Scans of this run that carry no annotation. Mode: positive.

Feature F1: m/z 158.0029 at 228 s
55.935|22.50; 78.998|19.43; 97.008|28.91; 106.992|100.00; 115.964|12.82; 117.960|7.63; 125.003|88.53; 128.951|28.27; 135.945|14.49; 146.961|6.90

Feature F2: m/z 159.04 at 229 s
55.935|74.51; 97.008|30.86; 103.054|44.56; 106.992|83.98; 117.960|27.08; 125.003|81.49; 128.951|92.43; 135.945|49.44; 146.961|27.22; 159.044|100.00

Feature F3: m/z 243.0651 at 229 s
157.065|39.43; 173.060|70.31; 175.039|37.92; 185.060|97.80; 195.044|27.59; 197.060|63.96; 201.054|25.71; 213.055|100.00; 225.054|66.94; 243.065|77.44

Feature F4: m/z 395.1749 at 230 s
57.071|4.54; 98.097|100.00; 182.154|16.46; 311.117|51.71; 312.120|3.97

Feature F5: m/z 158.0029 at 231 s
55.935|20.52; 78.997|19.40; 97.008|25.85; 106.992|100.00; 115.964|14.11; 117.960|8.61; 125.003|86.82; 128.951|26.10; 135.945|12.77; 146.961|6.69

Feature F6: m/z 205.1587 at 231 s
71.050|15.77; 81.070|11.46; 95.086|15.26; 105.070|24.71; 113.096|17.61; 131.086|12.72; 145.101|23.68; 147.117|36.89; 187.148|43.41; 205.159|100.00

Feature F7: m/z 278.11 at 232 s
61.011|4.68; 109.065|4.75; 131.049|36.94; 132.053|6.01; 135.044|100.00; 136.047|16.55; 149.023|13.05; 161.060|50.39; 162.063|11.44; 199.076|5.68

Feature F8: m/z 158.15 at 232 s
55.935|23.83; 78.997|19.67; 97.008|26.95; 102.092|18.93; 106.992|100.00; 117.960|10.32; 125.003|87.11; 128.951|31.45; 135.945|15.67; 158.154|43.41

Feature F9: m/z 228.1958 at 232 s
55.055|27.49; 67.055|35.55; 69.070|23.36; 81.070|44.56; 83.086|47.00; 95.086|100.00; 97.102|27.61; 109.101|74.02; 133.102|14.56; 175.148|17.59

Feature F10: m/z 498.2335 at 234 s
56.931|5.01; 63.923|100.00; 155.070|37.01; 193.049|10.60; 202.893|6.50; 210.140|5.06; 255.086|6.04

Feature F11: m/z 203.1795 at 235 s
84.960|28.56; 95.086|61.96; 105.070|30.69; 107.086|34.35; 109.101|44.04; 119.086|50.68; 133.101|30.20; 147.117|52.20; 161.133|25.17; 203.179|100.00

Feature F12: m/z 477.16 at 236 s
135.027|6.37; 149.026|6.27; 253.719|5.80; 477.163|100.00

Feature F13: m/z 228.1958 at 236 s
55.055|25.10; 67.055|36.30; 69.070|28.93; 81.070|40.31; 83.086|37.55; 95.086|100.00; 97.101|24.63; 109.101|71.97; 133.101|17.43; 175.148|20.19

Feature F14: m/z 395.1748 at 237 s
98.097|100.00; 182.154|15.32; 311.117|52.78; 312.119|4.76

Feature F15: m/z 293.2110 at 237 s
65.926|24.88; 79.055|23.29; 95.086|27.03; 97.101|32.37; 105.070|30.79; 107.086|100.00; 125.097|21.66; 133.101|28.30; 151.111|27.54; 275.201|26.61

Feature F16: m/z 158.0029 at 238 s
55.935|19.56; 78.997|20.12; 97.008|24.05; 102.092|9.09; 106.992|100.00; 115.964|14.45; 117.960|8.89; 125.002|78.37; 128.951|24.32; 135.945|11.47

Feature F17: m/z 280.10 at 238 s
149.023|7.22; 201.046|28.17; 202.049|5.49; 219.057|88.74; 220.060|17.47; 280.096|100.00

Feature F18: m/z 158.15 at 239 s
55.935|24.90; 78.997|19.12; 97.008|28.61; 102.092|9.25; 106.992|100.00; 117.960|11.74; 125.003|94.19; 128.951|31.45; 135.945|16.08; 158.154|22.44

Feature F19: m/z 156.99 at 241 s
74.938|22.08; 78.997|18.73; 92.948|6.00; 97.008|29.79; 102.092|4.45; 106.992|98.10; 115.964|72.71; 125.002|100.00; 126.955|4.12; 133.974|11.91

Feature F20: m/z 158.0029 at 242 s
55.935|20.06; 78.997|20.10; 97.008|25.88; 102.092|6.34; 106.992|100.00; 115.964|14.48; 117.960|9.90; 125.003|85.40; 128.951|25.51; 135.945|12.45

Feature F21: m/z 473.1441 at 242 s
149.023|100.00; 175.039|16.05; 193.049|52.15; 341.065|59.08; 342.069|7.14; 359.076|30.32; 385.091|58.15; 386.094|9.88; 429.118|26.22; 473.143|7.07

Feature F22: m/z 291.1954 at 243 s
79.055|33.06; 81.070|56.84; 107.086|34.30; 109.065|39.23; 117.070|32.35; 119.086|49.56; 131.085|39.14; 135.080|100.00; 145.101|35.64; 147.080|37.60

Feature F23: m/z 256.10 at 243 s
57.071|26.54; 72.081|29.17; 81.070|15.48; 105.034|21.38; 109.101|27.65; 135.081|19.08; 150.951|15.87; 178.908|24.80; 195.138|27.01; 256.101|100.00

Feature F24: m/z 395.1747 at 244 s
98.097|100.00; 99.100|4.10; 182.154|16.21; 311.117|48.41; 312.120|3.81; 395.177|5.41

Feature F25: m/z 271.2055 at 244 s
81.070|36.96; 95.086|48.66; 107.086|35.79; 119.085|55.08; 145.101|45.48; 159.117|41.36; 197.133|31.54; 213.163|72.90; 253.195|35.11; 271.206|100.00

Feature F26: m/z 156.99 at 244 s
74.938|22.24; 78.997|17.87; 92.948|6.24; 97.008|30.30; 102.092|3.64; 106.992|93.75; 115.964|66.89; 125.003|100.00; 126.955|4.43; 133.975|11.17

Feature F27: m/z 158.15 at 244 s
55.935|24.43; 78.997|20.36; 97.008|29.35; 106.992|100.00; 117.960|11.59; 125.003|90.87; 128.951|29.37; 135.945|14.93; 146.961|7.92; 158.154|14.20

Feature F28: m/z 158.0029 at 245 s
55.935|18.21; 78.997|19.38; 97.008|26.05; 106.992|100.00; 115.964|16.96; 117.960|9.50; 125.003|85.60; 128.951|24.84; 135.945|12.95; 146.961|6.19

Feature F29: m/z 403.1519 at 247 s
75.003|5.57; 203.121|4.60; 240.232|29.35; 269.042|7.68; 281.230|4.97; 357.146|100.00; 358.151|8.96; 385.139|20.59; 403.151|67.68

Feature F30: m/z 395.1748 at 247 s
98.097|100.00; 182.154|18.68; 311.117|55.37; 312.120|6.15; 395.175|4.02

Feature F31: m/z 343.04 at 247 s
183.174|3.96; 240.232|100.00; 241.235|5.24; 285.039|2.46; 313.034|9.64; 328.021|15.73; 343.044|14.53

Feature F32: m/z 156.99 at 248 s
74.938|23.38; 78.997|17.55; 92.948|7.69; 97.008|32.59; 102.092|3.77; 106.992|100.00; 115.964|81.54; 125.003|99.80; 126.956|3.57; 133.975|13.73

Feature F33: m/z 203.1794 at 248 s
81.070|20.73; 84.960|23.10; 95.086|52.25; 107.086|30.91; 109.101|36.04; 121.101|21.63; 133.101|22.18; 147.117|38.96; 161.132|16.86; 203.179|100.00

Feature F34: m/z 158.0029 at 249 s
55.935|17.70; 78.997|19.93; 97.008|25.10; 106.992|100.00; 115.964|14.40; 117.960|9.39; 125.003|84.18; 128.951|23.85; 135.945|11.30; 146.961|6.27

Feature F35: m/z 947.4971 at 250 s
347.094|2.23; 405.136|2.84; 493.152|100.00; 494.157|10.57; 947.497|18.29

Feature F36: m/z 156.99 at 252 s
74.938|24.93; 78.997|18.16; 92.948|8.95; 97.008|30.30; 102.092|3.26; 106.992|98.83; 115.964|86.23; 125.003|100.00; 126.955|3.75; 133.975|14.29

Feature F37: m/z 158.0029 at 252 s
55.935|18.86; 74.938|6.21; 78.997|19.03; 97.008|27.78; 106.992|100.00; 115.964|17.42; 117.960|10.40; 125.003|92.68; 128.951|24.06; 135.945|11.70

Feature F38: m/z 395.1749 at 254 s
98.097|100.00; 99.100|2.08; 182.154|22.42; 311.117|56.59; 312.120|4.74; 395.173|4.14

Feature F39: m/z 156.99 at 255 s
74.938|24.08; 78.998|18.27; 92.948|8.04; 97.008|29.96; 106.992|96.58; 113.964|2.94; 115.964|83.84; 125.003|100.00; 126.955|3.93; 133.975|14.59

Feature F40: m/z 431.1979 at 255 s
119.061|2.42; 195.092|10.33; 220.087|100.00; 221.089|7.81; 237.113|18.95; 313.144|55.86; 314.148|8.46; 431.197|84.08

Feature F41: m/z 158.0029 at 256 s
55.935|18.01; 74.938|5.63; 78.997|19.68; 97.008|26.46; 106.992|100.00; 115.964|16.17; 117.960|9.65; 125.003|86.38; 128.951|21.74; 135.945|10.68

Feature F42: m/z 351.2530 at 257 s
93.070|100.00; 105.070|63.57; 107.086|74.66; 119.086|75.34; 121.101|73.24; 133.101|80.32; 135.117|73.00; 147.117|93.95; 161.132|77.00; 259.206|87.65

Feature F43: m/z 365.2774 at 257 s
95.050|2.37; 109.102|3.37; 126.053|85.35; 240.209|2.98; 240.232|76.61; 241.236|3.89; 262.214|33.40; 307.272|100.00; 308.275|9.78; 365.276|7.34

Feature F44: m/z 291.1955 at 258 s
79.055|41.26; 81.070|55.76; 107.086|37.08; 109.065|52.05; 119.086|47.85; 131.085|28.61; 135.080|100.00; 145.101|37.79; 147.080|35.03; 235.005|39.58

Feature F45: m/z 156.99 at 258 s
74.938|24.91; 78.997|17.44; 92.948|8.12; 97.008|29.35; 106.992|96.00; 113.964|3.33; 115.964|81.93; 125.003|100.00; 126.955|3.95; 133.975|12.45

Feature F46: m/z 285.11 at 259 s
81.070|2.70; 93.070|2.60; 131.049|9.99; 181.049|100.00; 182.053|4.80; 210.884|2.21; 233.899|4.06; 240.232|61.91; 241.235|3.92; 285.112|20.37

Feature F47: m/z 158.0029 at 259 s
55.935|16.96; 74.938|6.93; 78.998|20.18; 97.008|26.42; 106.992|100.00; 115.964|17.81; 117.960|12.74; 125.003|87.94; 128.951|23.22; 135.945|10.57

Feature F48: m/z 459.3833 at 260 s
95.086|43.77; 107.086|39.38; 109.101|37.08; 121.101|41.14; 123.117|100.00; 135.117|67.97; 149.133|32.86; 151.112|23.49; 163.112|76.27; 227.179|24.67

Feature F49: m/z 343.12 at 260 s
183.174|3.19; 240.232|100.00; 241.236|5.90; 282.088|24.21; 297.075|2.71; 299.091|3.49; 310.083|17.64; 327.086|7.40; 328.094|15.52; 343.117|47.95

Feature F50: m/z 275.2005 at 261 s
81.070|54.02; 91.055|49.78; 93.070|43.65; 95.086|44.31; 105.070|76.30; 119.086|99.78; 133.101|93.40; 147.117|100.00; 159.117|54.41; 275.200|79.36

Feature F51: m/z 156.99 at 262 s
74.938|26.12; 78.998|18.21; 92.949|8.83; 97.008|31.10; 106.992|97.07; 113.964|2.70; 115.964|90.43; 125.003|100.00; 126.956|3.42; 133.975|14.62

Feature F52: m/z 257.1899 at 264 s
107.086|16.50; 121.101|100.00; 135.080|18.73; 145.101|22.17; 157.101|24.45; 159.116|18.97; 173.132|32.32; 199.148|43.85; 239.179|16.69; 257.190|56.40

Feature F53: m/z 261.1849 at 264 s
81.070|33.57; 95.086|17.74; 105.070|60.94; 107.086|32.37; 119.086|65.33; 121.101|39.11; 145.101|33.72; 147.117|100.00; 201.164|21.62; 261.184|39.40

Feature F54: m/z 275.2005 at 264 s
95.086|22.84; 105.070|28.52; 107.086|23.56; 119.086|34.38; 133.101|33.98; 147.117|27.64; 159.117|31.30; 173.132|44.02; 235.169|100.00; 275.200|25.12

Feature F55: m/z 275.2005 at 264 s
95.086|46.85; 105.070|47.19; 119.086|61.47; 133.101|68.95; 145.101|45.53; 147.117|58.74; 157.101|45.14; 159.117|63.33; 173.132|100.00; 275.200|62.84

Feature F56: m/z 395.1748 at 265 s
98.097|100.00; 99.100|4.63; 182.154|16.47; 311.117|47.17; 312.119|3.83

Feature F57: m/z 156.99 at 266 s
74.938|26.42; 78.997|17.36; 92.948|8.28; 97.008|29.08; 106.992|95.85; 110.071|2.72; 115.964|83.59; 125.002|100.00; 126.955|3.54; 133.974|13.68

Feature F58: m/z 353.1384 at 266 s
135.044|100.00; 151.075|44.31; 201.091|45.04; 252.078|29.44; 268.072|23.30; 282.089|21.46; 283.096|32.67; 295.096|19.76; 304.109|39.62; 305.116|21.40

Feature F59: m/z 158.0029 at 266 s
55.935|15.78; 74.938|7.38; 78.997|19.80; 97.008|28.32; 106.992|100.00; 115.964|21.20; 117.960|12.28; 125.003|90.58; 128.951|20.09; 135.945|9.39

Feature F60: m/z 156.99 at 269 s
74.938|29.81; 78.997|18.49; 92.948|9.33; 97.008|30.49; 106.992|94.92; 113.964|2.96; 115.964|94.78; 125.003|100.00; 126.955|3.58; 133.975|16.76

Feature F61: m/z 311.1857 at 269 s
57.071|11.44; 98.097|11.89; 111.044|3.56; 153.054|10.83; 181.050|4.57; 191.106|4.47; 209.117|100.00; 210.121|6.18; 237.112|18.85

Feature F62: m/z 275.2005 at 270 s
91.055|41.65; 93.070|39.50; 105.070|74.12; 119.086|84.81; 133.101|72.36; 145.101|37.84; 147.117|100.00; 159.116|35.28; 161.132|36.43; 275.200|76.56

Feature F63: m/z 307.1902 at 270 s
55.055|13.51; 57.034|19.78; 64.884|12.13; 81.070|17.70; 83.050|79.35; 93.070|12.83; 95.086|11.77; 105.070|12.95; 107.086|11.13; 111.044|100.00

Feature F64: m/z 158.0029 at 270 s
55.935|16.22; 74.938|7.31; 78.997|20.31; 97.008|26.83; 106.992|100.00; 115.964|19.56; 117.960|11.59; 125.003|92.87; 128.951|20.57; 135.945|9.14

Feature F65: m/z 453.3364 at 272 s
95.086|53.42; 107.086|62.55; 109.102|49.05; 119.086|59.77; 121.101|50.49; 133.101|53.08; 159.117|47.80; 187.148|53.27; 189.164|75.44; 201.164|100.00

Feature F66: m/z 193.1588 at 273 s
93.070|15.27; 107.086|31.15; 119.086|21.40; 123.081|13.85; 133.101|33.94; 135.044|12.89; 135.117|100.00; 137.096|19.41; 175.148|45.70; 193.159|43.48

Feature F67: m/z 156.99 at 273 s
74.938|28.83; 78.997|19.24; 92.948|8.53; 97.008|30.59; 106.992|98.24; 110.072|2.79; 115.964|91.89; 125.003|100.00; 126.955|3.31; 133.975|14.67

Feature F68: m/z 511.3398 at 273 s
148.950|2.37; 271.818|2.40; 394.113|2.42; 467.349|10.35; 511.339|100.00

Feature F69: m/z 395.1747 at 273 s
96.081|2.92; 98.097|100.00; 99.100|2.92; 182.154|16.37; 311.117|45.36; 312.119|4.99

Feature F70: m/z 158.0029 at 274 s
55.935|14.67; 74.938|7.56; 78.997|17.44; 97.008|27.44; 106.992|100.00; 115.964|20.56; 117.960|12.13; 125.003|89.79; 128.951|19.62; 135.945|9.14

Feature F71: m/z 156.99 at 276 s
74.938|30.27; 78.997|17.87; 92.948|9.15; 97.008|29.98; 106.992|96.63; 110.071|2.77; 115.964|93.55; 125.002|100.00; 126.955|3.58; 133.975|15.53

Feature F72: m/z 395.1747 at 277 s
57.071|3.10; 98.097|100.00; 182.154|15.62; 311.117|51.07; 312.121|5.53; 395.175|3.20

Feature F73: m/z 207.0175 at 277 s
69.070|2.68; 95.086|3.94; 105.070|2.77; 115.964|100.00; 133.101|2.71; 133.975|19.35; 147.116|2.95; 174.985|12.00; 184.969|74.80

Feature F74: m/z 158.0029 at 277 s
55.935|14.29; 74.938|8.22; 78.997|18.77; 97.008|28.59; 106.992|100.00; 115.964|20.10; 117.960|12.35; 125.003|91.31; 128.951|19.74; 135.945|9.88

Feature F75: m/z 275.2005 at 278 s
69.070|30.93; 81.070|35.52; 91.055|50.15; 93.070|31.30; 95.086|30.15; 105.070|100.00; 119.086|92.63; 133.101|92.87; 147.117|86.96; 275.200|60.89

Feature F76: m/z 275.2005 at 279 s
81.070|37.52; 91.055|47.46; 93.070|31.32; 95.086|27.86; 105.070|87.45; 107.086|27.66; 119.086|77.69; 133.101|100.00; 147.117|76.37; 275.200|87.40

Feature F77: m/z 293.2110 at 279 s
67.055|37.40; 81.070|100.00; 93.070|42.02; 95.086|46.78; 105.070|36.99; 109.065|38.60; 109.101|34.33; 119.086|42.94; 133.101|36.11; 275.200|33.42

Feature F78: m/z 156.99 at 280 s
74.938|31.45; 78.998|18.30; 92.948|9.68; 97.008|30.47; 106.992|96.04; 110.072|2.85; 115.964|99.37; 125.003|100.00; 126.955|3.07; 133.975|15.72

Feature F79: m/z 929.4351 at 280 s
357.115|29.22; 389.105|46.22; 391.121|68.60; 535.162|15.34; 537.177|15.00; 595.309|100.00; 596.311|17.07; 723.238|18.20; 741.371|24.78; 929.433|38.77

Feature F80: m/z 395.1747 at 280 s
98.097|100.00; 99.100|2.80; 182.154|16.43; 311.117|49.49; 312.120|5.11

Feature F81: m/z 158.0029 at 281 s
55.935|13.54; 74.938|8.94; 78.997|19.86; 97.008|25.54; 106.992|100.00; 115.964|23.57; 117.960|15.67; 125.003|88.87; 128.951|18.04; 135.945|8.86

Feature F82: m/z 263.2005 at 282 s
81.070|39.38; 93.070|39.43; 95.086|23.17; 107.086|52.39; 109.101|20.17; 121.101|55.47; 135.117|34.03; 147.117|18.35; 149.132|100.00; 220.906|14.76

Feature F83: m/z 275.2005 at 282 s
67.055|28.20; 81.070|36.57; 91.055|47.97; 93.070|31.98; 95.086|36.13; 105.070|81.25; 119.086|84.47; 133.101|100.00; 147.117|85.25; 275.200|88.62

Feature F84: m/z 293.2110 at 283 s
67.055|47.56; 81.070|100.00; 93.070|45.19; 95.049|43.41; 95.086|70.46; 105.070|54.79; 109.065|42.70; 109.101|50.73; 119.086|48.78; 133.101|40.97

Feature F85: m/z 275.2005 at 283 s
81.070|43.68; 91.055|46.07; 93.070|38.77; 95.086|34.28; 105.070|87.70; 107.086|38.50; 119.086|69.63; 133.101|100.00; 147.117|52.98; 275.200|46.39

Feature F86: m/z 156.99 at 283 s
74.938|32.91; 78.997|17.41; 92.948|9.36; 97.008|28.17; 106.992|93.26; 110.071|2.38; 115.964|100.00; 125.003|95.17; 126.955|2.86; 133.975|17.16

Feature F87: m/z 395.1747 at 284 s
64.002|10.88; 98.097|100.00; 182.154|15.39; 311.117|55.18; 312.119|4.60; 395.173|3.25

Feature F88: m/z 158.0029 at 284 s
55.935|14.03; 74.938|8.31; 78.997|19.38; 97.008|31.71; 106.992|97.31; 115.964|23.65; 117.960|15.23; 125.002|100.00; 128.951|17.41; 135.945|9.01

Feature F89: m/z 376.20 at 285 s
57.071|26.25; 155.016|8.65; 211.078|34.53; 319.136|18.21; 320.139|7.41; 343.172|15.92; 358.195|100.00; 359.199|57.33; 360.193|8.40; 376.201|68.13

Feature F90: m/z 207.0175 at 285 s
81.070|2.69; 107.086|2.06; 115.964|100.00; 133.974|17.35; 147.117|2.86; 161.096|2.71; 174.985|9.54; 184.969|58.01

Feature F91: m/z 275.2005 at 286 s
81.070|39.04; 91.054|47.34; 93.070|35.25; 95.086|39.77; 105.070|67.97; 107.086|34.18; 119.086|81.40; 133.101|100.00; 147.117|54.35; 275.200|72.02

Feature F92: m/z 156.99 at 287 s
74.938|31.42; 78.997|17.66; 92.948|8.62; 97.008|29.37; 106.992|95.51; 110.071|2.97; 115.964|97.36; 125.003|100.00; 126.955|2.87; 133.975|16.52

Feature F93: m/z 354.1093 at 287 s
131.049|11.78; 135.044|100.00; 136.047|8.80; 148.052|10.36; 149.023|25.15; 161.059|2.47; 173.060|4.33; 201.054|2.29; 308.900|4.00

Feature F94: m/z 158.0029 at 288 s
55.935|13.72; 74.938|10.33; 78.997|18.51; 97.008|31.32; 106.992|99.85; 115.964|25.22; 117.960|16.60; 125.003|100.00; 128.951|16.19; 135.945|8.87

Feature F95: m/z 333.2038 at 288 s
91.069|3.45; 95.086|4.06; 105.070|4.36; 233.114|100.00; 234.117|7.38; 257.989|4.03; 260.766|4.71; 286.857|4.43; 286.924|3.88; 333.203|25.34

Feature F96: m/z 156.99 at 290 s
64.048|2.28; 74.938|30.57; 78.998|14.97; 92.948|10.17; 97.008|24.74; 106.992|71.88; 113.964|2.19; 115.964|100.00; 125.003|77.98; 133.975|16.65

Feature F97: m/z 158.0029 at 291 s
55.935|13.22; 74.938|10.11; 78.998|19.34; 97.008|29.37; 106.992|100.00; 115.964|25.83; 117.960|16.27; 125.003|94.09; 128.951|16.50; 135.945|8.20

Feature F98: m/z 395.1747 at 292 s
57.071|2.76; 63.996|9.83; 96.081|2.89; 98.097|100.00; 99.100|3.79; 182.154|17.40; 197.201|3.82; 294.091|3.02; 311.117|55.57; 312.121|5.08

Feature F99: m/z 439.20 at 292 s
119.086|2.61; 145.102|2.84; 149.095|2.54; 175.148|3.04; 278.803|2.81; 304.124|6.93; 439.199|100.00

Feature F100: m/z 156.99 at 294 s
74.938|31.62; 78.997|14.61; 92.948|9.92; 97.008|25.71; 106.992|80.71; 115.964|100.00; 116.973|2.01; 125.002|85.84; 126.955|2.22; 133.974|15.70

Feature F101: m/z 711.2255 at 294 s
50.778|4.16; 66.209|3.79; 72.243|3.63; 80.203|4.22; 80.298|3.92; 82.714|4.57; 96.767|24.44; 229.755|7.28; 483.146|4.57; 711.223|100.00

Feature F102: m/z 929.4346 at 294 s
331.099|11.02; 357.114|25.54; 389.105|34.38; 391.120|64.70; 595.309|100.00; 596.312|17.47; 723.229|17.50; 725.248|18.32; 741.368|18.07; 929.437|35.42

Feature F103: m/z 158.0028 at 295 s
55.935|12.66; 74.938|11.82; 78.997|18.09; 97.008|31.35; 106.992|95.56; 115.964|27.93; 117.960|18.87; 125.002|100.00; 128.951|14.81; 135.945|7.62

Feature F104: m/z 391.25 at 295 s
57.070|13.09; 71.086|14.29; 149.023|100.00; 150.026|4.80; 391.247|7.68

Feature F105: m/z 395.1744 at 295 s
63.961|12.90; 96.081|2.94; 98.097|100.00; 99.100|2.43; 182.154|16.04; 311.117|56.93; 312.118|5.61; 395.173|3.33

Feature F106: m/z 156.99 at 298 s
74.938|30.32; 78.997|14.03; 92.948|9.83; 97.008|26.46; 102.092|2.17; 106.992|77.34; 110.071|2.10; 115.964|100.00; 125.003|79.30; 133.975|15.78

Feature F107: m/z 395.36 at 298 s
98.097|100.00; 180.175|5.83; 182.154|16.64; 197.201|82.42; 198.204|6.13; 311.117|50.39; 312.119|6.61; 377.352|36.28; 378.354|5.24; 395.362|26.27

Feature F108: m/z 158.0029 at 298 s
55.935|11.35; 74.938|9.89; 78.998|18.05; 97.008|30.74; 106.992|95.56; 115.964|28.42; 117.960|17.83; 125.003|100.00; 128.951|15.27; 135.945|7.64

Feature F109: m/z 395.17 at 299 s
57.070|3.48; 63.993|9.36; 98.097|100.00; 99.100|3.85; 182.154|14.60; 197.201|45.04; 311.117|48.36; 312.119|3.25; 377.352|18.69; 378.357|2.73

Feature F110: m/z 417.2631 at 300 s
98.097|9.05; 119.049|3.91; 119.086|2.18; 147.044|100.00; 148.047|2.97; 385.236|2.61

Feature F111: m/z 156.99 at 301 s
74.938|29.47; 78.998|14.33; 92.948|9.21; 97.008|22.18; 102.092|2.07; 106.992|75.10; 110.071|2.33; 115.964|100.00; 125.003|79.59; 133.975|17.27

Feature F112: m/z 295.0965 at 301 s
81.070|1.22; 95.086|1.31; 211.111|2.02; 213.054|20.74; 214.057|2.06; 234.988|1.44; 239.106|4.54; 267.101|15.58; 268.105|1.44; 295.096|100.00

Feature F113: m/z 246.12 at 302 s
131.049|20.78; 132.052|3.97; 159.044|5.19; 161.060|3.41; 189.055|100.00; 190.058|28.22; 191.060|2.17

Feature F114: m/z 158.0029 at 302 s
55.935|11.69; 74.938|11.77; 78.998|18.80; 97.008|31.74; 106.992|97.17; 115.964|32.91; 117.960|19.81; 125.003|100.00; 128.951|13.89; 135.945|7.24

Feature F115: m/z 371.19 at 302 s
151.075|6.83; 160.052|8.87; 175.075|74.71; 176.079|5.57; 268.263|100.00; 269.266|6.66; 298.119|3.46; 311.127|15.88; 313.143|19.13; 340.167|7.32

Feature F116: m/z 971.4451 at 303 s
331.099|15.05; 389.105|55.42; 391.121|73.83; 399.126|65.33; 587.193|16.98; 595.309|100.00; 596.312|21.18; 765.242|32.71; 767.254|20.86; 971.445|49.15

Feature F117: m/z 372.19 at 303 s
71.086|2.37; 160.052|2.87; 175.075|19.87; 176.079|4.50; 211.206|2.87; 268.263|100.00; 269.267|24.95; 311.128|3.39; 313.143|4.61; 314.147|2.30

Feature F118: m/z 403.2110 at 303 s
131.049|31.86; 151.075|100.00; 175.075|63.43; 263.108|13.67; 267.102|29.83; 281.116|14.70; 297.112|27.44; 313.142|32.64; 355.154|85.50; 356.155|41.06

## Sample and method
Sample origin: Euphorbiaceae
MS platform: Q-Exactive Plus
Preparation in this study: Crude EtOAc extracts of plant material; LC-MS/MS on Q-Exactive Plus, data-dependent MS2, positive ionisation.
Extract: ethyl acetate
Setting: New Caledonia
Method: Q-Exactive Plus, ddMS2, positive mode
Material: plant crude extract
Study: New Caledonian Euphorbiaceae part2
